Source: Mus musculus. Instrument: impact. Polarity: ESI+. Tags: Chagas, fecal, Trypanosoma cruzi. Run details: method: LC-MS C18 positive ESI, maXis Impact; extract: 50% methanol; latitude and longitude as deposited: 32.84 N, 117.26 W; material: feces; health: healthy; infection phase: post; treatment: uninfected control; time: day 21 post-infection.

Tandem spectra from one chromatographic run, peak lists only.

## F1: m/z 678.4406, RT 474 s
117.0960	4
131.0734	6
157.1077	2
157.1282	2
175.1363	5
186.1287	2
233.1783	2
347.1644	1
447.2938	1
642.4270	5
642.9384	4
649.4431	3
676.4126	3
678.4377	100

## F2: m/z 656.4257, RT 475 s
103.0423	2
108.0904	1
117.0949	6
131.0759	2
175.1367	2
361.1869	1
419.2280	2
620.4142	2
620.9166	2
621.4176	1
627.4291	1
651.3916	2
654.4217	1
656.4249	100

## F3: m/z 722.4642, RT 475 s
115.0791	4
117.0942	6
157.1083	3
175.1365	5
215.1477	2
313.2031	2
377.1780	2
389.2532	3
493.2654	2
551.3056	2
667.3888	4
693.4626	3
693.9564	3
722.4644	100

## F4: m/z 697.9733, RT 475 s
103.0421	42
115.0788	27
117.0946	98
157.1090	39
175.1373	85
233.1765	29
333.1533	27
389.2547	47
507.2720	25
565.3136	36
623.3683	30
664.4346	35
694.4611	100
694.9712	56

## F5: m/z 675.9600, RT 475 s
99.0853	25
103.0435	29
117.0950	100
175.1377	78
186.1275	29
233.1781	50
313.1994	27
347.1647	24
389.2529	24
521.3022	20
637.3776	29
649.4419	35
649.9408	46
672.9632	23

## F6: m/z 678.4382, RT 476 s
99.0855	1
103.0422	1
117.0953	4
175.1366	3
313.2024	1
331.2127	1
347.1729	1
405.2108	2
447.2948	1
463.2545	2
579.3380	2
642.4279	1
649.4305	2
678.4390	100

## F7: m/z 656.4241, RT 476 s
87.0493	1
103.0432	1
117.0953	3
157.1245	1
175.1354	2
186.1275	1
361.1855	1
419.2334	2
535.3151	1
593.3531	2
620.4199	2
627.4250	1
651.3937	2
656.4247	100

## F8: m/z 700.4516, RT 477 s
103.0427	2
117.0956	6
131.0756	2
175.1356	4
186.1270	3
233.1789	2
389.2539	2
391.1984	2
449.2383	2
623.3639	4
671.4443	3
671.9540	2
681.4049	2
700.4520	100

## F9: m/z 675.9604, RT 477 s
87.0495	34
103.0443	38
117.0945	100
131.0741	33
175.1374	75
186.1277	37
233.1803	51
347.1704	34
405.2103	41
463.2540	45
637.3779	36
649.9407	38
672.4438	85
672.9517	46

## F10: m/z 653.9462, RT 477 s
99.0857	49
115.0796	38
117.0957	100
175.1362	85
233.1773	46
291.2222	38
313.2031	46
361.1863	39
389.2579	45
419.2321	55
447.2925	38
593.3555	37
627.4249	41
627.9227	43

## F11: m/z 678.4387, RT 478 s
99.0853	2
103.0435	2
117.0946	6
157.1079	2
175.1364	2
233.1777	2
313.1999	2
347.1691	2
389.2523	2
521.2953	2
579.3408	2
637.3714	2
649.4337	3
678.4369	100

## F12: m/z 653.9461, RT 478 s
103.0431	40
117.0956	100
157.1069	26
175.1370	64
313.2021	27
361.1851	41
389.2567	33
419.2260	29
535.3083	28
593.3428	24
627.4207	35
650.4319	35
651.4002	34
652.3943	31

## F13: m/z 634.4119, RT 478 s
103.0437	2
117.0946	3
175.1363	3
233.1792	2
375.2028	2
433.2415	2
491.2782	2
505.3299	1
549.3284	2
598.4022	1
605.4068	2
605.9083	2
607.3746	1
634.4118	100

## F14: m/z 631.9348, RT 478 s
103.0410	64
117.0952	100
157.1282	39
175.1363	67
233.1782	58
375.2064	59
433.2412	32
491.2870	37
549.3239	47
598.3994	31
605.4119	69
605.9139	41
607.3793	32
629.4359	33

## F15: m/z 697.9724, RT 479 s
117.0955	43
157.1107	11
175.1348	27
233.1737	10
313.1984	12
447.2920	10
449.2370	11
507.2847	9
671.4576	10
681.4041	10
693.9606	16
694.4650	100
694.9578	50
695.4633	13

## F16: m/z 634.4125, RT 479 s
87.0475	2
103.0429	3
117.0938	2
157.1078	2
175.1371	3
313.2020	2
375.2026	2
389.2518	2
433.2444	2
447.2937	1
605.4066	2
605.9127	1
607.3609	2
634.4108	100

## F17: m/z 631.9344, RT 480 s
99.0860	31
103.0444	76
117.0945	100
157.1250	39
175.1362	89
233.1790	44
317.1549	32
375.2057	32
433.2410	50
491.2801	32
549.3235	31
605.4097	66
607.3774	41
628.3969	38

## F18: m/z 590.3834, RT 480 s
117.0953	5
131.0735	10
157.1076	2
175.1369	4
313.2012	3
331.2094	3
389.2451	3
403.2336	2
532.6902	4
533.0268	3
554.3734	28
554.8755	29
555.3771	7
590.3854	100

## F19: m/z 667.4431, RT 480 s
103.0436	47
103.0799	32
117.0943	75
131.0739	55
175.1366	54
233.1759	44
627.9050	36
634.4073	64
634.9084	52
637.3809	39
663.9091	26
664.4234	100
664.9140	54
665.4135	55

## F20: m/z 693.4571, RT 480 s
87.0496	4
115.0796	6
117.0945	10
131.0756	13
133.0908	4
175.1386	5
447.2915	4
656.4249	8
656.9307	7
657.4374	3
689.9273	8
690.4303	20
691.4615	21
693.4586	100

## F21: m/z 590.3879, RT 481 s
117.0954	4
131.0744	9
157.1266	3
233.1783	3
313.2061	3
403.2278	4
447.2870	3
505.3269	3
554.3722	39
554.8734	21
555.3773	14
587.3902	4
587.4245	4
590.3853	100

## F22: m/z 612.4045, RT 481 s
87.0500	2
99.0870	2
117.0939	3
131.0733	2
175.1325	3
389.2566	2
447.2583	2
505.2992	2
552.3646	2
576.3848	2
583.4024	2
583.8899	4
610.3636	2
612.3978	100

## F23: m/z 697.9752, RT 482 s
115.0800	26
117.0963	29
131.0743	51
157.1253	19
175.1366	27
331.2157	18
333.1520	18
507.2734	18
664.4421	37
693.9504	32
694.4560	100
694.9586	40
695.4553	25
696.4420	41

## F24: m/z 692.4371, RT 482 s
117.0950	10
131.0741	23
157.1079	6
175.1366	7
233.1774	6
313.2017	6
565.3159	6
623.3582	6
656.4214	21
656.9195	7
689.4244	29
689.9337	16
690.4283	31
692.4367	100

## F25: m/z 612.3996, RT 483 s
117.0947	3
131.0754	2
175.1364	3
279.2321	1
331.2157	1
389.2150	2
389.2542	1
447.2518	2
505.3122	1
563.3379	2
576.3917	1
583.3977	4
583.8902	3
612.3970	100

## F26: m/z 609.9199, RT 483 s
115.0786	46
117.0954	94
131.0759	45
175.1369	46
233.1791	47
389.2166	46
505.3003	35
563.3406	40
583.3946	100
583.8998	84
606.4021	36
606.7321	45
607.0568	55
607.4149	34

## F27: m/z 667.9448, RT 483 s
103.0435	21
115.0781	24
117.0937	26
131.0749	100
175.1381	47
405.2099	26
610.7338	30
634.4136	39
634.9139	49
664.4338	89
664.9134	40
665.0773	20
665.4295	45

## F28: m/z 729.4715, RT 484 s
117.0951	7
131.0762	4
133.0919	2
175.1385	4
186.1301	2
291.2216	3
313.2018	3
345.1985	2
449.2382	2
693.4620	4
693.9612	2
694.4519	2
727.4634	3
729.4708	100

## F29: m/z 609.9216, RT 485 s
117.0958	90
175.1372	51
233.1800	40
326.2138	43
331.1697	30
389.2083	52
389.2500	38
563.3566	34
583.4033	100
583.8981	76
606.4094	51
606.9166	41
607.0535	29
607.4612	31

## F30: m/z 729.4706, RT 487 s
99.0837	2
103.0432	2
117.0945	6
157.1252	2
175.1377	4
186.1276	2
233.1788	3
333.1502	2
389.2537	3
447.2966	2
449.2393	2
507.2782	2
565.3134	2
729.4703	100

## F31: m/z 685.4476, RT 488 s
115.0784	2
117.0953	6
157.1064	3
175.1383	5
186.1273	3
233.1782	3
361.1859	2
419.2266	3
535.3106	2
649.4340	2
651.3922	2
656.4442	2
656.9401	2
685.4453	100

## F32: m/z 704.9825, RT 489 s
103.0426	31
117.0956	100
157.1071	26
157.1259	36
175.1362	91
186.1271	24
233.1775	35
313.1977	24
389.2545	27
405.2145	33
521.2951	41
637.3748	33
695.4177	35
701.4644	57

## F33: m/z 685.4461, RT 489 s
103.0429	2
117.0949	6
157.1057	2
175.1352	3
233.1777	2
331.2136	2
389.2523	2
419.2284	2
447.2943	2
477.2721	2
535.3101	2
593.3517	2
651.3920	2
685.4459	100

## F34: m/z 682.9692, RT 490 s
87.0486	29
103.0430	45
117.0947	100
147.0688	32
157.1054	46
157.1261	30
175.1366	86
233.1793	45
419.2283	50
477.2720	46
535.3119	51
593.3492	57
651.3959	49
679.4562	48

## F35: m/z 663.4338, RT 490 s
103.0437	1
117.0944	4
131.0715	1
175.1373	3
233.1779	2
313.2018	2
375.2054	2
389.2532	1
433.2488	2
491.2795	2
549.3286	2
607.3673	3
634.4293	1
663.4318	100

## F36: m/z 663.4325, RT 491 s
103.0422	3
108.0912	2
117.0956	5
175.1376	3
233.1777	2
313.2024	3
331.2117	2
389.2564	2
433.2369	2
447.2965	2
549.3237	2
607.3674	2
634.4246	3
663.4315	100

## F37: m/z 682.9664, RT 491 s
87.0498	26
103.0436	34
117.0952	100
157.1067	32
157.1249	28
175.1362	59
233.1780	44
389.2516	28
535.3130	25
593.3470	37
651.3994	33
656.9483	36
679.4623	93
679.9607	25

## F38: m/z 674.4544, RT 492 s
103.0424	22
117.0950	91
147.0710	21
157.1243	25
175.1362	82
233.1811	27
361.1896	21
419.2267	44
593.3550	24
651.3987	39
670.9224	32
671.4231	100
671.9296	41
672.4304	28

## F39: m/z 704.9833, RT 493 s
117.0963	45
131.0737	34
175.1383	27
233.1737	24
371.2462	18
389.2556	27
396.0894	18
405.2112	17
649.4382	17
700.9663	37
701.4731	100
701.9698	53
702.4814	27
703.4302	31

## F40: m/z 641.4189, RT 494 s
117.0597	2
117.0946	6
157.1276	3
175.1372	3
389.2202	3
447.2643	2
447.2949	2
505.3009	3
563.3444	3
581.3792	3
612.4124	5
612.9167	3
621.3762	3
641.4183	100

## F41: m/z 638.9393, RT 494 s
117.0582	44
117.0951	100
175.1354	45
291.2175	34
313.2012	38
389.2119	57
389.2508	37
563.3428	38
581.7157	31
612.4193	72
612.9185	36
635.4246	48
636.0624	33
637.4365	30

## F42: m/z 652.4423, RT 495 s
99.0843	37
103.0429	35
117.0949	73
157.1237	25
175.1365	53
233.1796	26
375.2025	27
433.2423	27
549.3196	33
648.9091	35
649.4092	71
649.9071	25
650.0858	63
650.4236	100

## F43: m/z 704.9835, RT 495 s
87.0489	17
99.0845	18
117.0939	45
131.0739	45
175.1357	58
186.1271	21
233.1840	15
255.1591	12
313.2043	16
637.3762	13
701.4705	100
701.9747	38
702.4739	20
703.4469	33

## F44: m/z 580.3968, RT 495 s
89.0640	57
117.0938	90
144.0815	64
175.1366	82
331.2135	49
371.2411	56
389.2558	82
447.2978	97
448.2974	50
455.2790	49
505.3416	100
539.2989	59
563.3726	77
577.3531	75

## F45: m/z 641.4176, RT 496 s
99.0851	1
117.0581	2
117.0950	5
175.1369	4
389.2164	2
389.2471	2
447.2598	2
447.2924	2
505.2984	2
563.3615	2
612.4127	3
612.9112	2
621.3836	2
641.4182	100

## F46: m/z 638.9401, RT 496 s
115.0805	31
117.0947	100
157.1275	40
175.1355	36
313.1996	34
389.2172	55
447.2568	45
563.3395	41
612.4130	65
612.9209	66
621.3762	34
635.4233	54
635.7291	60
636.0690	34

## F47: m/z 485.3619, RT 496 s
483.3769	14
485.3613	100

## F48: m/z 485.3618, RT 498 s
483.3846	12
485.3631	100

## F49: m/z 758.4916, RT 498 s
103.0422	2
117.0955	6
175.1365	5
186.1281	4
233.1772	2
389.2529	3
447.2939	2
449.2383	2
505.3317	2
565.3180	2
623.3586	2
681.4057	2
739.4518	2
758.4927	100

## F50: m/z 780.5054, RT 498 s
99.0847	3
117.0949	11
157.1066	4
175.1355	7
186.1257	3
233.1794	4
313.2022	3
331.2127	3
389.2536	2
447.2903	3
667.3898	2
725.4359	3
778.8655	5
780.5059	100

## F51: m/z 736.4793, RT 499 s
103.0445	2
117.0948	7
157.1077	3
157.1254	2
175.1366	5
186.1286	3
233.1789	2
389.2517	3
447.2950	2
463.2570	2
521.2960	3
637.3826	2
695.4214	2
736.4791	100

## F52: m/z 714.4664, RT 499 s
117.0958	6
157.1071	2
175.1366	5
186.1274	2
233.1765	2
306.2838	2
361.1852	2
389.2515	3
447.2929	2
535.3077	2
593.3569	2
651.3932	3
709.4349	2
714.4660	100

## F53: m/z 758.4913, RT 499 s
99.0840	2
117.0947	6
157.1095	4
175.1360	5
186.1274	2
215.1475	2
233.1795	3
313.2059	2
389.2499	2
391.1951	2
447.2948	2
681.4007	2
739.4514	3
758.4919	100

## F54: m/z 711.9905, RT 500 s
99.0836	38
103.0418	34
117.0944	100
157.1088	38
157.1240	34
175.1361	94
233.1784	62
389.2504	43
477.2682	37
535.3100	33
593.3528	33
651.3929	40
708.4670	43
709.4308	59

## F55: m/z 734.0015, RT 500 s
103.0430	49
117.0954	88
157.1079	38
157.1265	40
175.1373	100
233.1779	49
389.2529	53
405.2110	34
447.2961	47
521.2964	33
579.3412	35
637.3812	34
730.4836	45
730.9939	43

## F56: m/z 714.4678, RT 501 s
103.0436	2
117.0953	5
175.1365	4
233.1793	2
313.1998	2
389.2554	2
419.2266	2
447.2929	2
477.2632	2
535.3110	2
593.3533	2
651.3878	2
709.4358	3
714.4667	100

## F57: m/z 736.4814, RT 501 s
103.0429	2
115.0788	2
117.0950	8
157.1080	3
157.1254	3
175.1374	4
186.1288	2
233.1787	4
313.2023	2
389.2527	4
447.2930	3
637.3714	2
695.4229	4
736.4797	100

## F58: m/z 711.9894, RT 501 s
99.0848	39
108.0893	40
117.0948	88
157.1240	43
175.1373	100
233.1775	49
389.2546	35
419.2293	50
477.2691	40
535.3083	36
593.3511	47
651.3901	55
708.4758	54
709.4501	63

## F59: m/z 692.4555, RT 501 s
87.0497	2
99.0841	2
103.0435	2
117.0958	5
157.1093	2
157.1232	1
175.1386	3
433.2430	3
491.2856	2
549.3277	2
607.3651	1
663.4552	2
663.9510	2
692.4531	100

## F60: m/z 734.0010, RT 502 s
87.0486	28
103.0427	26
115.0792	25
117.0958	70
137.1109	24
157.1066	27
175.1364	97
233.1783	47
389.2531	32
447.2961	28
695.4191	26
729.9897	28
730.4921	100
730.9860	58

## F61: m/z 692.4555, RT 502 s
99.0851	2
103.0436	2
117.0946	5
157.1075	2
157.1283	2
175.1368	3
375.2010	2
389.2546	2
433.2450	2
491.2870	2
549.3259	2
607.3730	2
665.4060	2
692.4531	100

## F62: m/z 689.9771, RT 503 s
87.0479	39
117.0949	100
157.1057	28
157.1255	34
175.1367	69
233.1761	29
375.1985	32
433.2400	37
447.2971	37
491.2860	32
549.3245	33
607.3653	37
665.4095	35
686.4550	34

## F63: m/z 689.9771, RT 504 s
99.0840	57
103.0433	88
117.0948	100
175.1353	87
233.1795	47
375.2007	62
389.2534	70
433.2413	70
447.2954	47
491.2848	57
549.3267	44
607.3708	48
686.4652	100
686.9451	49

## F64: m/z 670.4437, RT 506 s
117.0596	2
117.0950	4
157.1093	2
157.1260	2
175.1365	4
233.1767	2
389.2168	3
389.2552	4
447.2580	3
505.3080	2
621.3936	2
641.4403	3
641.9296	3
670.4395	100

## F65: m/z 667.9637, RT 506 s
117.0584	32
117.0950	60
157.1278	31
175.1367	36
447.2626	39
505.3069	30
563.3450	33
641.4346	53
641.9418	49
664.4326	29
664.7646	90
665.0977	100
665.4329	72
665.7632	44

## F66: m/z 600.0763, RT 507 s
115.0815	28
117.0960	82
133.0913	39
175.1370	75
177.1144	33
313.1977	36
389.2530	100
429.2870	28
447.2936	79
481.2695	37
505.3307	44
539.3016	44
596.7094	28
597.3512	45

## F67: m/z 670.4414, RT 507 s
117.0593	4
117.0945	4
157.1072	2
175.1361	4
389.2178	3
389.2510	3
447.2594	2
447.3006	3
505.3065	2
563.3441	2
621.3821	2
641.4409	4
641.9349	2
670.4396	100

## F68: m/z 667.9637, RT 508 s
99.0852	17
117.0958	38
175.1375	22
186.1271	14
389.2533	35
447.2617	23
505.3045	26
641.4366	21
641.9412	18
664.4503	17
664.7670	93
665.1007	100
665.4332	95
665.7751	48

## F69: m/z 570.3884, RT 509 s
117.0928	58
133.0909	60
175.1359	48
233.1786	32
331.2165	31
371.2383	28
389.2560	80
393.2101	35
447.2944	100
448.3044	29
451.2558	32
505.3310	56
567.3326	41
568.3613	40

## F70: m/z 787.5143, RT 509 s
99.0848	4
115.0815	3
117.0951	8
175.1363	8
186.1283	5
233.1753	4
389.2541	4
391.1962	4
447.2967	4
505.3365	3
565.3235	3
623.3643	3
681.4099	3
787.5137	100

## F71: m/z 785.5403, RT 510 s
99.0847	31
103.0415	32
115.0800	24
117.0953	100
157.1264	44
175.1373	79
186.1296	30
233.1781	39
389.2560	32
391.1985	25
447.2971	30
505.3393	24
739.4464	27
781.5346	26

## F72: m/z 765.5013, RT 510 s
103.0439	2
115.0795	3
117.0959	9
157.1092	2
157.1241	2
175.1378	6
186.1267	3
233.1789	3
389.2568	4
447.2971	3
579.3383	3
637.3810	4
695.4250	3
765.5000	100

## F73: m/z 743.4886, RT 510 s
117.0950	7
157.1256	2
175.1372	6
186.1269	2
205.1104	2
313.1983	2
331.2116	2
389.2560	4
447.2977	3
477.2722	3
593.3525	2
651.3898	3
709.4462	3
743.4879	100

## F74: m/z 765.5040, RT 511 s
117.0951	6
157.1080	2
175.1363	6
186.1288	3
233.1776	4
331.2124	2
389.2531	3
447.2909	3
463.2522	2
505.3345	2
579.3319	3
695.4220	2
753.4673	2
765.5018	100

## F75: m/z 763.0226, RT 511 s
99.0851	54
117.0955	100
157.1105	29
157.1234	36
175.1367	77
186.1269	28
233.1779	41
389.2522	41
405.2156	27
447.2961	39
505.3358	30
637.3741	40
695.4196	34
759.5132	56

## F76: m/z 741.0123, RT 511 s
87.0490	31
99.0845	35
115.0787	29
117.0952	100
157.1078	26
157.1247	28
175.1368	77
186.1287	37
233.1770	36
389.2535	52
447.2957	35
593.3495	28
709.4366	33
737.4929	35

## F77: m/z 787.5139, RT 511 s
87.0481	3
99.0851	4
115.0804	3
117.0947	8
157.1079	4
157.1265	3
175.1378	8
186.1281	8
233.1787	5
389.2522	4
447.2938	4
449.2427	4
681.4030	4
787.5139	100

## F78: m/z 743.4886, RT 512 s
117.0956	6
157.1075	2
175.1369	5
186.1292	2
233.1780	3
389.2533	3
419.2253	3
447.2973	2
477.2665	2
535.3102	2
593.3495	2
651.3975	4
709.4377	4
743.4889	100

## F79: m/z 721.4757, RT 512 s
103.0443	3
117.0948	6
157.1087	2
175.1373	4
186.1290	2
233.1773	3
375.2089	2
389.2561	3
433.2440	2
447.2967	4
491.2875	2
549.3272	4
607.3679	2
721.4758	100

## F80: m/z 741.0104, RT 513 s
103.0436	32
117.0954	83
157.1064	34
157.1280	36
175.1370	100
186.1279	28
233.1791	36
389.2542	38
447.2942	27
535.3146	30
593.3537	32
651.3989	42
709.4408	31
737.5010	53

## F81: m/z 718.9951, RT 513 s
99.0837	34
103.0421	55
115.0799	33
117.0951	100
157.1275	33
175.1357	55
186.1295	31
233.1792	52
389.2564	38
447.2947	31
491.2788	33
665.4127	31
692.9743	32
715.4777	68

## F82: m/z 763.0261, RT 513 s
115.0788	27
117.0947	45
157.1099	18
157.1251	22
175.1365	55
186.1269	30
389.2531	20
447.2972	36
563.3781	24
753.4615	18
759.0128	30
759.5163	100
760.0173	54
760.5176	19

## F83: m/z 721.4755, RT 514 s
117.0947	8
157.1073	3
157.1250	2
175.1363	4
233.1771	2
313.2023	2
375.2037	3
389.2546	3
447.2932	3
491.2852	3
549.3234	2
607.3695	2
665.4102	3
721.4738	100

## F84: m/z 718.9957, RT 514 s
103.0429	38
117.0946	100
157.1064	47
157.1265	34
175.1357	80
186.1287	50
233.1750	56
375.2015	48
389.2524	57
433.2415	31
447.2919	45
505.3289	44
665.4097	50
715.4872	33

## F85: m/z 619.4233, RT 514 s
87.0476	51
101.0988	42
117.0962	57
133.0902	45
157.1236	53
175.1373	100
331.2118	42
389.2531	66
447.2926	89
462.2664	44
505.3435	47
561.3735	52
616.4036	47
616.7181	52

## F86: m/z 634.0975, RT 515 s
87.0492	30
99.0838	31
117.0919	65
133.0885	32
157.1266	39
175.1379	62
233.1767	35
331.2103	50
389.2547	99
447.2959	100
505.3380	82
563.3802	62
564.3831	30
621.4158	41

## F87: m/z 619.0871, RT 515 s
99.0832	31
117.0947	93
157.1248	46
166.0924	32
175.1365	61
331.2098	29
389.2555	100
447.2937	73
481.2618	30
484.2966	29
505.3363	36
539.3112	44
563.3766	37
597.3458	35

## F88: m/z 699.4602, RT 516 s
115.0797	2
117.0947	8
133.0900	2
157.1264	3
175.1370	5
233.1764	4
313.2024	3
389.2455	3
447.2826	3
505.3318	3
639.4272	3
696.2191	3
697.4330	4
699.4587	100

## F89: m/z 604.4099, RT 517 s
117.0958	100
133.0928	71
175.1366	76
233.1801	34
313.2003	41
375.2246	42
389.2535	56
437.2373	52
447.2932	89
462.2835	48
495.2841	41
505.3373	40
563.3791	51
601.3970	70

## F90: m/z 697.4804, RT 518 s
115.0792	29
117.0588	25
117.0953	100
175.1374	48
186.1248	23
233.1797	32
389.2223	23
389.2526	25
447.2597	26
447.2891	28
505.3008	34
621.3831	27
670.4559	40
679.4249	29

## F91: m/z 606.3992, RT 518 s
117.0956	16
133.0896	8
175.1381	7
233.1782	8
313.1998	8
331.2111	8
389.2538	18
437.2367	8
447.2969	17
491.2973	7
505.3345	9
603.3995	12
604.3587	7
606.3983	100
